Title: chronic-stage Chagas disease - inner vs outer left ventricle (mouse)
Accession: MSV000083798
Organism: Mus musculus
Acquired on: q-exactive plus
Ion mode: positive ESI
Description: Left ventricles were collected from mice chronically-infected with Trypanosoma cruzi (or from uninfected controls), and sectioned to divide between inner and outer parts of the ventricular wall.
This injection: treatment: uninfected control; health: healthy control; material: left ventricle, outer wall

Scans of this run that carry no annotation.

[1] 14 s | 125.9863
Ion m/z	Relative intensity [%]
84.9601	43
87.8871	6
102.9691	6
108.0116	100

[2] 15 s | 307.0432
Ion m/z	Relative intensity [%]
134.0185	5
164.9311	5
169.9854	5
170.9886	6
175.0014	48
176.0405	12
307.0430	100

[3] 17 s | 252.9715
Ion m/z	Relative intensity [%]
62.9824	4
78.9562	2
118.9872	5
121.0239	2
146.9814	1
148.9609	24
154.9684	1
162.9766	6
165.0501	4
172.9606	1
181.9859	1
184.8886	2
185.0780	2
234.9602	5
252.9715	100

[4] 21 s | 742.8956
Ion m/z	Relative intensity [%]
62.9823	100
90.9769	5
135.0028	11
154.9688	45
164.9194	5
169.9854	4
181.0090	4
186.9117	12
212.9717	13
220.9400	14
304.9598	6
370.9303	16
408.9441	50
426.9528	10
452.9345	13
538.9354	20
606.9235	19
674.9041	5

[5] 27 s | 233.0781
Ion m/z	Relative intensity [%]
62.9824	2
96.9219	5
164.9202	51
164.9304	22
215.0885	35
233.0781	100

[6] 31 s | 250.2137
Ion m/z	Relative intensity [%]
85.0289	7
87.0327	4
107.0687	3
134.0329	8
135.0638	5
136.0616	52
214.0138	14
233.0376	4
250.2104	100

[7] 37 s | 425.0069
Ion m/z	Relative intensity [%]
216.9901	93
231.0056	100
425.0065	33

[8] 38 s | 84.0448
Ion m/z	Relative intensity [%]
56.0502	22
84.0448	100

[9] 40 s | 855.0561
Ion m/z	Relative intensity [%]
231.0057	100
439.0223	83
647.0388	13

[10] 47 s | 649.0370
Ion m/z	Relative intensity [%]
231.0058	100
232.0089	18
233.0008	37
439.0226	44
440.0259	16
441.0203	77

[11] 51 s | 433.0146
Ion m/z	Relative intensity [%]
105.0701	10
200.2375	7
246.9797	100
276.9820	10
317.0129	12

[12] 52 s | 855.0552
Ion m/z	Relative intensity [%]
231.0057	100
439.0223	82
647.0387	12

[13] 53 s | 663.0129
Ion m/z	Relative intensity [%]
200.2372	10
201.2406	6
231.0058	61
246.9797	89
439.0225	36
454.9964	100

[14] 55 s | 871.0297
Ion m/z	Relative intensity [%]
231.0056	65
246.9795	56
439.0220	41
454.9961	100
647.0383	5
663.0117	10

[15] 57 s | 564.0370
Ion m/z	Relative intensity [%]
69.8817	6
169.9856	100
231.0058	78
246.9797	13
378.0023	70
439.0226	43

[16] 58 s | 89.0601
Ion m/z	Relative intensity [%]
70.9948	6
71.0690	6
72.0449	52
72.9376	26
77.9991	7
85.0395	5
87.0044	100
89.0602	43

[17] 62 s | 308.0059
Ion m/z	Relative intensity [%]
76.0206	5
79.0532	4
105.0685	18
116.9645	8
123.0804	5
187.0096	11
201.0029	5
210.0253	13
216.9973	4
219.0127	20
221.0288	7
266.9793	8
284.9901	100
308.0063	77

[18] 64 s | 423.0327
Ion m/z	Relative intensity [%]
62.9824	7
103.0133	9
132.9874	37
215.2559	5
231.0059	51
236.9978	100

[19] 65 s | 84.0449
Ion m/z	Relative intensity [%]
56.0502	23
84.0448	100

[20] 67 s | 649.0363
Ion m/z	Relative intensity [%]
231.0058	100
232.0089	15
233.0008	31
439.0225	41
440.0259	15
441.0202	68

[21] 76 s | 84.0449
Ion m/z	Relative intensity [%]
56.0502	21
84.0448	100

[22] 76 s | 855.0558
Ion m/z	Relative intensity [%]
231.0057	100
439.0222	85
647.0391	11

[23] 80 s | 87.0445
Ion m/z	Relative intensity [%]
59.0498	5
69.0340	7
70.0375	2
70.0657	3
71.0530	3
87.0444	100

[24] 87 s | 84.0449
Ion m/z	Relative intensity [%]
56.0502	22
84.0449	100

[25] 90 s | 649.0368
Ion m/z	Relative intensity [%]
231.0057	100
232.0090	18
233.0007	31
439.0222	43
440.0255	16
441.0204	71

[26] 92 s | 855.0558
Ion m/z	Relative intensity [%]
231.0058	100
439.0225	85
647.0394	13

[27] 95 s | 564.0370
Ion m/z	Relative intensity [%]
169.9856	100
231.0056	80
378.0017	62
439.0224	44

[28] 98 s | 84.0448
Ion m/z	Relative intensity [%]
56.0502	25
84.0448	100

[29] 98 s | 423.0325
Ion m/z	Relative intensity [%]
62.9825	6
103.0132	7
132.9871	33
214.2527	6
215.2560	7
231.0059	56
236.9976	100

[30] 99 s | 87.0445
Ion m/z	Relative intensity [%]
59.0497	9
69.0341	9
70.0657	3
87.0444	100

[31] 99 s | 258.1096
Ion m/z	Relative intensity [%]
60.0815	9
86.0968	17
104.1072	100
124.9998	24
184.0731	10
258.1096	30

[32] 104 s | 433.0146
Ion m/z	Relative intensity [%]
105.0700	10
200.2372	12
246.9797	100
317.0139	8

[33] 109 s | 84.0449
Ion m/z	Relative intensity [%]
56.0502	24
84.0448	100

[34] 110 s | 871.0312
Ion m/z	Relative intensity [%]
231.0057	66
246.9796	57
439.0225	44
454.9959	100
647.0340	5
663.0107	8

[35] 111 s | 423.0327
Ion m/z	Relative intensity [%]
62.9824	5
103.0133	10
132.9872	39
215.2563	4
231.0058	51
236.9977	100

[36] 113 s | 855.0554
Ion m/z	Relative intensity [%]
231.0058	100
439.0224	85
647.0387	12

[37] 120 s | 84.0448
Ion m/z	Relative intensity [%]
56.0502	22
84.0448	100

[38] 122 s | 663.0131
Ion m/z	Relative intensity [%]
231.0058	53
246.9796	90
439.0225	33
454.9962	100

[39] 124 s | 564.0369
Ion m/z	Relative intensity [%]
136.0617	23
169.9856	100
231.0057	83
378.0019	76
439.0221	49

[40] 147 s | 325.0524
Ion m/z	Relative intensity [%]
56.9654	7
105.0700	7
181.0155	18
197.0480	7
204.0317	5
242.9981	6
261.0096	60
279.0201	100
284.0253	24
297.0299	7
301.9981	18
302.0361	30
320.0079	5
320.0466	7
